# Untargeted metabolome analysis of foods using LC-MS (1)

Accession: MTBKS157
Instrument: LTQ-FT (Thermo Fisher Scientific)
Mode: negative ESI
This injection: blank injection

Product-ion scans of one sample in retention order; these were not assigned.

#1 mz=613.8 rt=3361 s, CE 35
   mass/charge       Relative
         252.8           2207
         363.2           2620
         416.4           5928
         527.4           2236
         566.6           3870
         567.8          10000
         568.4           8413
         585.6           3206
         595.8           7173
         604.6           2175

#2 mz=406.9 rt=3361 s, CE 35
   mass/charge       Relative
         293.2           1187
         311.0          10000
         359.8           1145
         360.8           1121
         371.1            729
         386.0            352
         388.4            496
         389.0           3633
         390.8            338

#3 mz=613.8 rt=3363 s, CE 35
   mass/charge       Relative
         477.1           6479
         477.8           4490
         494.1           5303
         517.3           8389
         529.1           4905
         567.3          10000
         569.8           4009
         590.9           4934
         595.9           8149
         605.1           4810

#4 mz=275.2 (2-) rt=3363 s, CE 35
   mass/charge       Relative
         231.0            432
         257.2          10000
         259.3            609

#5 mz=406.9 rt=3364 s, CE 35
   mass/charge       Relative
         250.3            689
         292.9           1159
         311.0          10000
         360.5            812
         361.3            809
         362.9            424
         389.0           4395
         397.9            489

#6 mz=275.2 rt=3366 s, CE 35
   mass/charge       Relative
         231.0            862
         257.2          10000

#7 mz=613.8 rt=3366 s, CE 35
   mass/charge       Relative
         549.4           3269
         555.6           5898
         565.0           4727
         568.1           4932
         578.2           3154
         584.4           4197
         586.3           4453
         591.0           4404
         595.6          10000
         597.1           6392

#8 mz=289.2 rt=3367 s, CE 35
   mass/charge       Relative
         245.1            513
         271.2          10000

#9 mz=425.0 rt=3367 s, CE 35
   mass/charge       Relative
         323.1           5615
         329.4           2810
         338.2           5127
         357.0           4246
         362.2           4092
         378.5           4236
         380.3           2156
         381.0           2744
         406.3           4417
         407.3          10000

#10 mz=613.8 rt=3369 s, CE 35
   mass/charge       Relative
         423.7           1561
         469.6           1886
         517.1           2969
         526.2           1542
         548.5           1543
         567.4           3049
         568.4           1454
         569.1           1033
         578.5           1764
         595.9          10000

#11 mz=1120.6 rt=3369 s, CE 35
   mass/charge       Relative
         987.7           4624
        1021.1           1815
        1046.1          10000
        1103.1           4524
        1120.3           5337

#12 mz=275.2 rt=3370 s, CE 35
   mass/charge       Relative
         257.2          10000

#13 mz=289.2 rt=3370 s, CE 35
   mass/charge       Relative
         245.2            895
         271.2          10000

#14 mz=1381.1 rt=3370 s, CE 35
   mass/charge       Relative
        1344.1          10000

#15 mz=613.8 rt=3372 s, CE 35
   mass/charge       Relative
         343.6           4639
         474.0           4009
         567.0          10000
         567.9           3086
         568.6           3276
         569.7           6294
         570.7           3733
         593.9           5879
         596.0           5044
         610.7           7822

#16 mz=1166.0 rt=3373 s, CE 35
   mass/charge       Relative
         601.6           1281
         906.0           1770
         978.6            356
        1005.9          10000
        1049.2            331
        1147.9            446
        1151.4           4219
        1166.1           1423

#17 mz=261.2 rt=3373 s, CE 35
   mass/charge       Relative
         243.1          10000
         245.1            393

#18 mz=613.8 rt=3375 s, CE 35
   mass/charge       Relative
         511.9           4583
         523.7           4331
         566.9           7461
         567.7          10000
         568.9           3191
         577.9           4368
         595.2           3933
         596.4           5601
         604.4           5239
         605.5           2515

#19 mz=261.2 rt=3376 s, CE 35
   mass/charge       Relative
         214.8            518
         217.1            343
         243.1          10000
         243.8            648
         245.3            512

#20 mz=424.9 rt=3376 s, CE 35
   mass/charge       Relative
         163.4           5215
         266.2           3569
         307.2           3633
         311.1           5151
         328.7           4421
         329.4           5483
         357.0           7612
         371.5           3972
         388.0           5898
         407.1          10000

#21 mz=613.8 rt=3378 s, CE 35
   mass/charge       Relative
         364.0           3403
         467.0           4966
         567.9           6235
         570.1           4644
         575.5           3049
         585.3           2517
         595.6          10000
         596.9           3352
         603.0           4651
         605.0           5024

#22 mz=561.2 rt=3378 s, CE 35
   mass/charge       Relative
         470.6           2617
         485.3           8530
         488.7           2693
         492.8           2489
         494.7           8438
         515.1           6953
         537.5           5068
         538.2           2539
         542.9           7808
         544.1          10000

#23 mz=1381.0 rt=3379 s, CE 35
   mass/charge       Relative
        1362.2          10000

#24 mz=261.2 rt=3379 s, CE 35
   mass/charge       Relative
          92.8            345
         215.0           1409
         217.0            979
         243.2          10000
         245.2            634

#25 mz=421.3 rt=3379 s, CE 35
   mass/charge       Relative
         278.9           1476
         325.1           4390
         329.0           1296
         359.4           2451
         374.9          10000
         375.9           2627
         377.2           7891
         399.0           2156
         402.9           9443
         404.0           2125

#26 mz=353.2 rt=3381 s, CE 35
   mass/charge       Relative
         203.1            329
         243.5            337
         259.1            425
         283.2            345
         306.9           1816
         309.3            955
         335.2          10000
         336.3            902
         337.2            790
         343.7            405

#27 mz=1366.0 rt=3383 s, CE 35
   mass/charge       Relative
        1106.0          10000
        1206.1           3025

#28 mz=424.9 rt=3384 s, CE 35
   mass/charge       Relative
         193.2           2498
         215.0           2651
         310.4           2262
         362.2           2747
         379.3           3137
         380.7           2659
         381.4           8823
         387.3           4360
         389.2           3318
         407.2          10000

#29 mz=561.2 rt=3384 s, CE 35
   mass/charge       Relative
         403.1           3032
         475.3           1754
         514.6           1259
         515.2           5898
         516.9           3096
         524.9           1433
         530.8           3989
         532.0           1127
         542.8          10000
         551.8           4583

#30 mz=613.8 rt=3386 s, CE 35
   mass/charge       Relative
         500.2           3770
         517.9           2346
         541.1           3198
         550.2           2336
         566.5           2312
         567.2           3281
         577.3           2489
         594.6           3364
         595.6          10000
         597.1           2605

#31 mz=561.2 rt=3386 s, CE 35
   mass/charge       Relative
         365.0           3625
         465.1           6904
         482.9           4668
         501.8           3730
         515.5           6880
         517.4           4241
         529.6           6304
         537.5           3750
         542.7          10000
         543.7           7998

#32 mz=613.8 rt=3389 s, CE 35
   mass/charge       Relative
         378.4           7046
         397.0           3594
         517.4           4568
         558.7           8984
         567.2           7695
         568.7           5596
         569.9           3447
         595.1          10000
         603.3           6172
         604.5           6177

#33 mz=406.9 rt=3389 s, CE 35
   mass/charge       Relative
         235.0            387
         293.0           4412
         310.9          10000
         316.6            403
         339.3            428
         361.3            856
         363.4            673
         388.6           1273
         389.2           3999
         392.0            360

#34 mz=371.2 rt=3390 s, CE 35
   mass/charge       Relative
         257.5            640
         277.4            924
         311.3            658
         325.2           1230
         327.0           2263
         337.6            692
         343.4            688
         353.3          10000
         354.3            612
         355.2           1392

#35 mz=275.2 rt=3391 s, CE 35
   mass/charge       Relative
         230.8            764
         257.2          10000
         259.3            352

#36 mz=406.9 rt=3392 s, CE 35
   mass/charge       Relative
         293.1           1493
         310.9          10000
         334.1            330
         346.1            355
         360.8           1292
         361.6            319
         362.6            308
         370.2            396
         372.3            515
         389.1           4163

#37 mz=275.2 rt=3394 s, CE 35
   mass/charge       Relative
         231.1            742
         257.3          10000

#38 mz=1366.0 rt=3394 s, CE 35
   mass/charge       Relative
        1231.2          10000
        1288.9           4719

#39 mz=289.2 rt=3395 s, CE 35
   mass/charge       Relative
         245.2            365
         253.1            377
         271.3          10000
         273.2            425

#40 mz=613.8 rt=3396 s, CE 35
   mass/charge       Relative
         292.7           1642
         386.2           1997
         499.0           2815
         530.8           1556
         544.2           2742
         567.1          10000
         568.0           3760
         575.1           2075
         577.4           1956
         606.7           7485

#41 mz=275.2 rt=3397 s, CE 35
   mass/charge       Relative
         230.9            375
         257.2          10000
         259.2            396

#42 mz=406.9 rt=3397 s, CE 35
   mass/charge       Relative
         293.1           2537
         310.9          10000
         323.9            471
         360.1            422
         371.1            452
         388.2           1199
         389.0           2418
         389.7           1009

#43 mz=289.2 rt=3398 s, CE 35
   mass/charge       Relative
         245.0            686
         246.1            468
         271.3          10000

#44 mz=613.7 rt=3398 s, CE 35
   mass/charge       Relative
         224.3           3848
         520.9          10000
         544.7           5991
         549.9           5371
         554.4           6299
         566.9           5229
         567.9           8770
         589.9           9399
         595.0           9556
         604.3           6445

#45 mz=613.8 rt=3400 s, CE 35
   mass/charge       Relative
         263.3           3611
         345.9           1893
         517.5           2732
         554.5           2297
         567.4          10000
         579.6           5103
         585.0           2563
         595.0           4121
         596.0           3796
         604.2           2166

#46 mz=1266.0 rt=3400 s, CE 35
   mass/charge       Relative
         863.2           2495
         983.5           6313
        1106.1          10000
        1143.9            798

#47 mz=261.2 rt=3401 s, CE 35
   mass/charge       Relative
         214.9            315
         243.2          10000

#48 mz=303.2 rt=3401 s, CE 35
   mass/charge       Relative
         241.1            560
         257.2            386
         259.2            473
         267.2           1224
         285.2          10000

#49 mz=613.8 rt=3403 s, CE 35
   mass/charge       Relative
         227.1           3545
         311.1           3511
         529.3           8638
         553.5           5771
         566.9           4963
         568.1          10000
         569.2           3162
         582.3           3682
         591.1           4248
         595.2           8779

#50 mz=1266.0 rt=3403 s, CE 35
   mass/charge       Relative
        1103.5           4434
        1106.0          10000
        1219.7           1912
        1247.9           1910

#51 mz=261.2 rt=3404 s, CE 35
   mass/charge       Relative
         215.0            416
         217.1            304
         243.1          10000
         245.2            334

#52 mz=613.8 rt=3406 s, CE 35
   mass/charge       Relative
         371.4           6265
         511.0           5806
         533.7           4126
         545.0           4409
         553.9           9561
         567.2           9492
         568.2           4102
         594.9           5576
         595.8          10000
         605.1           8887

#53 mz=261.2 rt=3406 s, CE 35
   mass/charge       Relative
         215.0            306
         217.1            530
         243.1          10000
         245.3            450

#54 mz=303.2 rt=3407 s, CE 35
   mass/charge       Relative
         257.2            320
         259.0            667
         267.2            698
         285.2          10000

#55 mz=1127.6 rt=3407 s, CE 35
   mass/charge       Relative
        1106.2           8188
        1127.6          10000

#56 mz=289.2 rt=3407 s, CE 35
   mass/charge       Relative
         271.3          10000
         273.2            558

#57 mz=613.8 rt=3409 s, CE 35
   mass/charge       Relative
         389.2           4175
         545.9           5083
         567.4           9067
         568.0           5850
         569.5           7173
         577.9           3081
         582.6           4202
         595.3          10000
         596.0           4358
         605.5           5596

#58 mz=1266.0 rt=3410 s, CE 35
   mass/charge       Relative
        1006.3           3118
        1106.0          10000
        1143.7            773
        1185.6            706
        1193.9            749
        1220.2            432

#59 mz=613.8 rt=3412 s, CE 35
   mass/charge       Relative
         443.1           6807
         531.6           4883
         537.5           5669
         556.2           5659
         567.9          10000
         569.5           6519
         577.1           5669
         590.6           8652
         595.1           4675
         596.1           4990

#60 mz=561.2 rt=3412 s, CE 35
   mass/charge       Relative
         373.0           5552
         484.8           7266
         497.0           4963
         501.5           6152
         515.1           8018
         522.8           3516
         525.3           8340
         542.7           9561
         543.4          10000
         559.0           4141
